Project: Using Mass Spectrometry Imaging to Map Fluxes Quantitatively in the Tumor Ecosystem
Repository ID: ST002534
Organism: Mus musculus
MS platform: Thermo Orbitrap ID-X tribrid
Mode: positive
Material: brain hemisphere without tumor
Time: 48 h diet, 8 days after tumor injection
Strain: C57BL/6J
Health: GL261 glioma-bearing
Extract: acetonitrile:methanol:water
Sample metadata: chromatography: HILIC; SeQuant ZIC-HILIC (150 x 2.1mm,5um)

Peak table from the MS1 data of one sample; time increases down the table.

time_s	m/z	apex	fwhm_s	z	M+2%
812	80.049	6.9e3	16	-	-
812	390.769	6.6e3	12	-	-
812	87.044	5.8e3	14	-	-
812	276.863	5.6e3	28	-	-
812	89.060	5.6e3	14	-	-
812	130.967	5.5e3	22	-	-
812	112.051	4.7e3	10	-	-
812	188.070	4.0e3	14	-	-
812	422.750	3.8e3	12	-	-
812	86.096	3.7e3	37	-	-
812	315.084	3.0e3	22	-	-
812	434.759	3.0e3	8	-	-
814	216.868	4.0e4	14	-	-
814	312.821	2.8e4	28	-	-
814	160.898	1.6e4	14	-	-
814	130.159	1.3e4	16	-	-
814	173.478	1.2e4	19	-	-
814	420.752	1.1e4	8	-	-
814	218.866	8.6e3	12	-	-
814	100.076	6.9e3	28	-	-
814	252.878	6.9e3	16	-	-
814	482.752	6.0e3	12	-	-
814	277.095	4.3e3	28	-	-
814	111.055	4.1e3	20	-	-
814	520.708	4.0e3	8	-	-
816	298.813	7.9e4	14	1	27
816	354.780	3.9e4	16	-	-
816	96.927	1.3e4	16	-	-
816	356.778	1.2e4	16	-	-
816	436.726	1.1e4	16	-	-
816	406.743	1.0e4	20	-	-
816	398.770	1.0e4	16	-	-
816	498.726	8.6e3	16	-	-
816	314.819	6.5e3	28	-	-
816	352.775	6.3e3	22	-	-
816	216.864	5.1e3	8	-	-
816	660.683	5.0e3	14	-	-
816	598.683	4.8e3	12	-	-
816	438.724	4.5e3	14	-	-
816	500.724	3.6e3	8	-	-
816	273.922	3.4e3	24	-	-
816	312.815	2.8e3	18	-	-
818	94.929	7.2e4	6	-	-
818	96.928	5.5e4	14	-	-
818	232.842	3.5e4	16	-	-
818	292.837	1.7e4	20	-	-
818	414.744	1.7e4	12	-	-
818	452.700	1.0e4	12	-	-
818	234.840	9.9e3	16	-	-
818	158.154	7.4e3	51	-	-
818	576.701	6.9e3	12	-	-
818	318.784	5.6e3	14	-	-
818	123.100	5.3e3	22	-	-
818	234.872	5.1e3	16	-	-
818	454.698	5.0e3	12	-	-
818	536.682	4.4e3	16	-	-
818	560.727	4.3e3	16	-	-
818	552.656	4.2e3	12	-	-
818	370.747	4.0e3	16	-	-
818	243.981	3.7e3	14	-	-
818	412.777	3.1e3	20	-	-
818	125.107	3.0e3	16	-	-
818	650.645	2.9e3	16	-	-
818	798.594	2.8e3	14	-	-
818	538.680	2.8e3	10	-	-
820	158.961	4.6e4	8	-	-
820	328.795	4.5e4	18	-	-
820	370.754	4.0e4	14	-	-
820	366.751	2.6e4	16	-	-
820	254.881	1.8e4	20	-	-
820	372.752	1.7e4	12	-	-
820	180.871	1.7e4	14	-	-
820	514.700	1.0e4	14	-	-
820	368.749	8.6e3	18	-	-
820	416.742	8.2e3	12	-	-
820	315.933	8.1e3	24	-	-
820	428.751	7.0e3	18	-	-
820	145.985	6.4e3	10	-	-
820	676.657	5.5e3	14	-	-
820	400.768	5.1e3	12	-	-
820	614.657	5.0e3	12	-	-
820	476.744	4.7e3	14	-	-
820	516.698	4.5e3	12	-	-
820	638.701	4.1e3	10	-	-
820	468.705	3.5e3	16	-	-
820	578.699	3.4e3	8	-	-
820	376.788	3.2e3	14	-	-
820	616.655	3.2e3	12	-	-
820	666.619	3.2e3	12	-	-
820	628.664	2.8e3	10	-	-
820	776.613	2.7e3	10	-	-
820	430.749	2.6e3	20	-	-
822	422.717	7.1e3	16	-	-
822	152.070	3.0e3	8	-	-
822	234.866	2.9e3	18	-	-
824	74.096	5.4e4	14	-	-
824	330.793	1.4e4	16	-	-
824	312.862	9.1e3	18	-	-
824	466.707	8.6e3	16	-	-
824	131.118	7.8e3	12	-	-
824	72.081	6.8e3	28	-	-
824	83.060	5.6e3	22	-	-
824	566.663	4.2e3	16	-	-
824	328.789	3.8e3	14	-	-
824	490.751	2.9e3	14	-	-
824	388.774	2.9e3	12	-	-
826	92.037	6.7e4	38	-	-
826	88.076	5.9e3	48	-	-
826	145.986	5.1e3	18	-	-
826	115.087	4.5e3	32	-	-
826	350.818	4.4e3	18	-	-
826	612.690	3.9e3	18	-	-
826	128.071	3.5e3	49	-	-
826	550.689	3.2e3	18	-	-
826	408.741	2.7e3	20	-	-
826	297.922	2.7e3	26	-	-
826	642.672	2.6e3	10	-	-
828	350.777	1.8e4	24	-	-
828	466.803	1.5e4	16	-	-
828	504.759	1.1e4	16	-	-
828	80.049	8.1e3	24	-	-
828	542.715	8.1e3	12	-	-
828	450.733	5.0e3	20	-	-
828	468.801	3.8e3	12	-	-
828	564.697	3.5e3	12	-	-
828	123.040	3.4e3	18	-	-
828	188.070	3.4e3	30	-	-
828	506.757	3.3e3	14	-	-
830	526.741	7.3e3	8	-	-
830	277.972	4.2e3	24	-	-
830	104.037	3.3e3	8	-	-
830	116.143	3.0e3	18	-	-
830	134.012	2.7e3	44	-	-
830	642.767	2.6e3	10	-	-
832	428.847	2.3e4	14	-	-
832	488.785	1.3e4	12	-	-
832	179.061	8.8e3	16	-	-
832	510.767	7.1e3	8	-	-
832	214.924	3.9e3	36	-	-
832	452.805	3.3e3	16	-	-
832	430.845	2.8e3	12	-	-
834	214.927	5.9e4	24	-	-
834	173.478	4.2e4	8	-	-
834	412.873	3.9e4	12	-	-
834	450.829	2.8e4	10	-	-
834	296.847	2.1e4	10	-	-
834	258.891	1.8e4	14	-	-
834	144.928	1.3e4	10	-	-
834	626.793	1.2e4	8	-	-
834	141.051	1.2e4	16	-	-
834	280.873	1.1e4	14	-	-
834	648.774	1.1e4	6	-	-
834	390.891	9.1e3	16	-	-
834	492.785	8.7e3	8	-	-
834	236.905	8.5e3	8	-	-
834	259.962	8.1e3	12	-	-
834	604.811	8.1e3	8	-	-
834	414.849	8.0e3	20	-	-
834	450.819	7.9e3	10	-	-
834	472.811	7.8e3	12	-	-
834	318.829	7.6e3	8	-	-
834	114.091	7.3e3	30	-	-
834	97.991	7.1e3	20	-	-
834	86.060	6.9e3	30	-	-
834	139.018	6.7e3	16	-	-
834	494.793	6.7e3	6	-	-
834	130.086	6.5e3	20	-	-
834	312.850	6.5e3	12	-	-
834	116.002	6.1e3	10	-	-
834	109.076	5.8e3	8	-	-
834	123.040	5.8e3	8	-	-
834	295.934	5.7e3	18	-	-
834	130.050	5.7e3	10	-	-
834	110.071	5.6e3	14	-	-
834	670.756	5.6e3	6	-	-
834	151.096	5.6e3	32	-	-
834	151.061	5.5e3	58	-	-
834	199.180	5.4e3	88	-	-
834	274.894	5.3e3	16	-	-
834	89.060	5.3e3	16	-	-
834	127.050	4.8e3	8	-	-
834	141.066	4.5e3	8	-	-
834	96.044	4.5e3	32	-	-
834	470.803	4.3e3	8	-	-
836	236.950	2.4e4	126	-	-
836	434.855	1.4e4	18	-	-
836	131.118	8.4e3	14	-	-
836	432.847	5.3e3	20	-	-
836	161.050	4.8e3	18	-	-
836	100.024	4.1e3	26	-	-
836	111.055	3.9e3	16	-	-
836	612.796	3.3e3	20	-	-
836	292.904	3.3e3	20	-	-
836	590.813	3.0e3	20	-	-
838	141.051	9.4e3	12	-	-
838	588.837	8.1e3	16	-	-
838	454.829	7.8e3	18	-	-
838	610.819	5.3e3	18	-	-
838	296.876	4.8e3	12	-	-
838	612.783	3.8e3	20	-	-
